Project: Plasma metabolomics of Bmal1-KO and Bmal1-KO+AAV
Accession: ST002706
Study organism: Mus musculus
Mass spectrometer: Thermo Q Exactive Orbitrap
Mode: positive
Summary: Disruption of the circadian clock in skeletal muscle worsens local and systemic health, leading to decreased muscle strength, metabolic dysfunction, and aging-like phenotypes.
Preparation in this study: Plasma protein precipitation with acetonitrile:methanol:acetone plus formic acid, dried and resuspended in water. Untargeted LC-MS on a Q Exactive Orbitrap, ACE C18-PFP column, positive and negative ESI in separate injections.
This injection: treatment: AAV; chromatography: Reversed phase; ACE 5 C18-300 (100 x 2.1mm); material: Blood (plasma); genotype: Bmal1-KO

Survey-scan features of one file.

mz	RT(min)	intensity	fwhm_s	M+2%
434.228	0.06	5.4e6	1	5
139.987	0.06	4.2e6	1	-
131.974	0.06	4.0e6	1	-
112.520	0.06	3.8e6	1	-
145.954	0.06	3.6e6	1	-
131.533	0.06	3.1e6	1	-
140.995	0.06	3.1e6	1	-
101.509	0.06	3.1e6	1	-
100.014	0.06	3.0e6	1	-
138.995	0.06	2.9e6	1	-
117.028	0.06	2.9e6	1	-
420.264	0.06	2.6e6	1	-
111.519	0.06	2.5e6	1	-
286.891	0.06	2.3e6	1	-
78.999	0.06	2.1e6	1	-
506.359	0.06	1.9e6	1	-
100.011	0.06	1.7e6	1	-
152.994	0.06	1.6e6	1	-
153.993	0.06	1.6e6	1	-
338.340	0.06	1.6e6	1	-
171.959	0.06	1.6e6	1	-
77.501	0.06	1.5e6	1	-
138.980	0.06	1.5e6	1	-
407.754	0.06	1.4e6	1	-
114.964	0.06	1.4e6	1	-
369.350	0.06	1.3e6	1	-
200.995	0.06	1.3e6	1	-
406.747	0.06	1.3e6	1	-
132.531	0.06	1.3e6	1	-
419.764	0.06	1.2e6	1	-
142.991	0.06	1.2e6	1	-
223.988	0.06	1.2e6	1	-
101.011	0.06	1.2e6	1	-
786.599	0.06	5.4e6	1	14
124.087	0.06	1.5e6	2	-
83.061	0.07	1.2e6	2	-
118.086	0.07	3.4e6	36	-
94.045	0.07	1.1e6	2	-
102.034	0.07	2.3e6	2	-
171.992	0.08	9.3e6	1	-
130.966	0.08	8.8e6	2	-
199.987	0.08	2.8e6	2	-
158.961	0.08	9.7e6	3	-
148.977	0.08	3.4e6	5	-
159.969	0.19	2.2e6	29	25
88.023	0.63	7.6e6	4	-
99.531	0.63	6.0e6	4	-
79.520	0.63	1.4e6	4	-
110.009	0.64	5.9e7	4	14
90.526	0.64	3.3e7	4	-
151.035	0.64	1.7e7	4	14
82.538	0.64	1.3e7	4	-
82.014	0.64	1.4e6	4	20
81.521	0.64	4.2e6	3	-
156.014	0.64	3.6e6	4	16
83.536	0.64	1.9e6	4	-
83.038	0.64	1.5e6	2	-
125.986	0.64	3.1e7	3	1
130.965	0.64	2.5e6	4	-
114.988	0.64	1.9e6	4	-
87.994	0.64	1.2e6	4	-
128.019	0.65	9.6e7	4	15
105.003	0.65	1.5e7	4	15
84.960	0.65	1.1e7	4	-
86.993	0.65	9.3e6	4	15
143.996	0.65	8.3e6	4	1
132.998	0.65	4.6e6	4	-
146.029	0.65	4.1e6	4	-
91.028	0.65	2.2e6	4	-
218.983	0.65	2.0e6	3	28
100.025	0.65	1.5e6	4	17
120.981	0.65	1.3e6	3	-
123.014	0.65	1.3e6	4	-
79.018	0.65	3.0e7	4	3
70.013	0.65	9.0e6	3	-
102.970	0.65	6.9e6	3	-
216.950	0.65	2.1e6	3	15
140.068	0.66	2.2e6	2	-
156.042	0.66	2.2e6	2	7
152.947	0.67	1.9e6	2	-
220.934	0.67	2.6e6	2	2
204.956	0.67	2.3e6	2	13
288.920	0.67	3.3e6	2	6
272.943	0.67	2.5e6	2	14
356.907	0.67	1.2e6	2	10
424.894	0.68	1.3e6	2	12
304.894	0.68	1.2e6	2	13
498.900	0.70	2.8e6	2	3
582.861	0.70	2.2e6	2	10
566.887	0.70	2.1e6	2	-
650.848	0.70	1.8e6	2	9
718.835	0.70	1.8e6	2	12
530.848	0.70	1.7e6	2	17
634.874	0.70	1.5e6	2	-
702.861	0.70	1.5e6	2	-
786.823	0.70	1.3e6	2	12
734.809	0.70	1.2e6	2	20
226.951	0.70	6.1e7	2	1
242.925	0.70	4.7e7	2	7
122.924	0.70	2.3e7	3	15
